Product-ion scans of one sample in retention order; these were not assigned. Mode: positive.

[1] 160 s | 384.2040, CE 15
<peaks>
212.950 / 72
247.837 / 33
256.997 / 33
281.336 / 38
293.310 / 72
302.801 / 46
305.322 / 36
343.106 / 46
345.822 / 52
384.207 / 100
</peaks>

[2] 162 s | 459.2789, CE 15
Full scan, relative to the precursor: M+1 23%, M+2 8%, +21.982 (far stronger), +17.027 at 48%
<peaks>
71.075 / 31
128.958 / 100
183.074 / 41
216.104 / 31
250.836 / 32
341.268 / 38
357.078 / 31
382.168 / 45
440.904 / 51
452.193 / 36
</peaks>

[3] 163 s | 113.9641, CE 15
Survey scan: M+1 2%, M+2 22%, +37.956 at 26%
<peaks>
51.961 / 58
60.925 / 61
69.099 / 100
74.099 / 67
83.059 / 45
96.019 / 78
97.048 / 67
109.136 / 45
</peaks>

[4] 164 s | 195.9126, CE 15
<peaks>
72.985 / 45
83.059 / 54
95.087 / 45
112.873 / 52
112.959 / 42
122.950 / 60
138.965 / 100
158.057 / 58
</peaks>

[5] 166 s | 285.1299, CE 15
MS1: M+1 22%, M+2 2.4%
<peaks>
84.958 / 13
113.909 / 13
193.874 / 18
209.874 / 100
210.872 / 17
227.884 / 55
228.879 / 17
228.929 / 15
245.903 / 12
271.155 / 12
</peaks>

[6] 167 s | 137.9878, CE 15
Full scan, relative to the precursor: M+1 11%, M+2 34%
<peaks>
109.868 / 100
</peaks>

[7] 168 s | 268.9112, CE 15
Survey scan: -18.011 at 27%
<peaks>
135.998 / 74
142.979 / 72
155.856 / 64
167.874 / 45
184.946 / 57
188.869 / 81
189.870 / 57
209.872 / 53
210.882 / 100
252.837 / 55
</peaks>

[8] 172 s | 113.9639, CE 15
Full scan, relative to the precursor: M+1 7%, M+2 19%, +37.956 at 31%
<peaks>
67.022 / 39
73.888 / 31
78.903 / 38
91.074 / 86
93.957 / 100
106.113 / 30
109.010 / 92
</peaks>

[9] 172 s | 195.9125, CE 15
<peaks>
72.937 / 97
91.098 / 49
105.034 / 64
113.964 / 54
115.957 / 100
116.055 / 78
123.971 / 59
138.966 / 92
173.838 / 57
182.083 / 76
</peaks>

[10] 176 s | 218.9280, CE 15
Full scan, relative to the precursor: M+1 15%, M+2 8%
<peaks>
120.954 / 67
122.943 / 100
132.907 / 57
135.048 / 26
141.010 / 27
149.924 / 28
154.923 / 35
179.070 / 31
203.158 / 56
209.064 / 30
</peaks>

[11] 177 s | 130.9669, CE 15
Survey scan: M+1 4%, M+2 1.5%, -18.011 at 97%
<peaks>
68.461 / 72
76.933 / 47
90.050 / 100
100.954 / 72
</peaks>

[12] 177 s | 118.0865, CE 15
<peaks>
63.627 / 100
</peaks>

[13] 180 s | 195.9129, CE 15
<peaks>
72.939 / 25
73.947 / 100
83.021 / 31
113.965 / 32
115.053 / 51
138.949 / 61
139.085 / 62
153.071 / 29
175.007 / 32
180.986 / 22
</peaks>

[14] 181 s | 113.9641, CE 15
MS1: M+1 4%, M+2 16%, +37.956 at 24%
<peaks>
114.130 / 100
</peaks>

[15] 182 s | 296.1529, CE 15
<peaks>
115.978 / 35
140.920 / 100
148.923 / 65
171.860 / 56
190.869 / 45
190.932 / 44
193.891 / 45
195.031 / 40
213.129 / 39
216.886 / 47
</peaks>

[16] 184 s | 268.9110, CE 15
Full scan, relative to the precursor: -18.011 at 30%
<peaks>
108.995 / 63
113.965 / 60
166.070 / 48
173.095 / 77
186.883 / 48
194.875 / 75
197.892 / 60
210.881 / 58
210.889 / 100
213.049 / 47
</peaks>

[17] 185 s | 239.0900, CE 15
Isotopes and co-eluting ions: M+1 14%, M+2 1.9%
<peaks>
150.915 / 100
151.914 / 49
151.918 / 37
154.902 / 65
157.889 / 54
163.005 / 39
168.929 / 40
169.917 / 37
170.187 / 41
197.926 / 37
</peaks>

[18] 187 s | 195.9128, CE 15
<peaks>
65.921 / 71
115.932 / 93
117.935 / 100
128.909 / 58
156.946 / 58
158.161 / 58
163.969 / 56
177.139 / 56
182.794 / 58
182.985 / 51
</peaks>

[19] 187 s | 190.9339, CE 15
<peaks>
105.965 / 54
116.049 / 86
132.906 / 100
135.046 / 100
135.090 / 61
</peaks>

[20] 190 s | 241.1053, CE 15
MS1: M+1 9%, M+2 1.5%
<peaks>
114.889 / 40
132.909 / 63
134.893 / 54
139.979 / 42
140.871 / 37
149.905 / 68
151.922 / 100
154.899 / 65
181.880 / 54
182.927 / 42
</peaks>

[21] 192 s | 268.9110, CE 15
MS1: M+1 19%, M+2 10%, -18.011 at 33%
<peaks>
91.056 / 64
96.958 / 94
126.032 / 96
149.903 / 46
152.073 / 47
167.919 / 62
180.926 / 62
193.868 / 55
205.139 / 45
209.788 / 100
</peaks>

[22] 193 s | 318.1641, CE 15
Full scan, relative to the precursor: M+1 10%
<peaks>
140.875 / 56
171.859 / 46
181.014 / 64
185.982 / 62
203.121 / 72
209.874 / 100
234.844 / 49
235.106 / 62
242.884 / 51
262.810 / 79
</peaks>

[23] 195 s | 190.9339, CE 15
<peaks>
85.887 / 29
107.049 / 100
114.075 / 29
135.046 / 52
142.846 / 28
146.100 / 78
159.092 / 27
173.796 / 25
178.137 / 29
186.149 / 36
</peaks>

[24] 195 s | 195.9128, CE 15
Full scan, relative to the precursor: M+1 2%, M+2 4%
<peaks>
70.942 / 40
80.059 / 50
96.961 / 33
108.053 / 37
113.964 / 100
117.934 / 62
143.063 / 73
150.913 / 40
192.204 / 33
</peaks>

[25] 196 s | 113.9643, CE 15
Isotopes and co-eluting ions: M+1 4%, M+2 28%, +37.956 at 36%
<peaks>
113.022 / 100
</peaks>

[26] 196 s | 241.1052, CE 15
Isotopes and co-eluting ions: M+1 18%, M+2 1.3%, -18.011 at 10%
<peaks>
82.065 / 100
133.911 / 43
140.865 / 62
140.919 / 40
151.922 / 72
153.927 / 52
173.913 / 38
179.034 / 62
</peaks>

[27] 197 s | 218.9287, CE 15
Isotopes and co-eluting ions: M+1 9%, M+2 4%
<peaks>
88.021 / 90
115.053 / 80
118.924 / 40
132.901 / 83
138.962 / 96
151.915 / 35
151.927 / 38
164.953 / 100
195.077 / 71
200.085 / 54
</peaks>

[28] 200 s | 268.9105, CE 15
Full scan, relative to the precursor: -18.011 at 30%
<peaks>
98.976 / 52
100.053 / 46
155.860 / 39
164.932 / 44
167.916 / 35
172.868 / 100
187.882 / 30
192.863 / 30
194.914 / 33
205.866 / 31
</peaks>

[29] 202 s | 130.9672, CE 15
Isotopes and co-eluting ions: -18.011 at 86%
<peaks>
117.222 / 100
</peaks>

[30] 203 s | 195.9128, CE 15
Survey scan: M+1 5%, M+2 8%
<peaks>
84.060 / 50
96.960 / 57
105.090 / 100
124.905 / 50
135.044 / 64
136.048 / 67
138.971 / 55
144.956 / 50
177.168 / 53
180.043 / 69
</peaks>

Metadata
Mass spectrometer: Waters SYNAPT G2-S
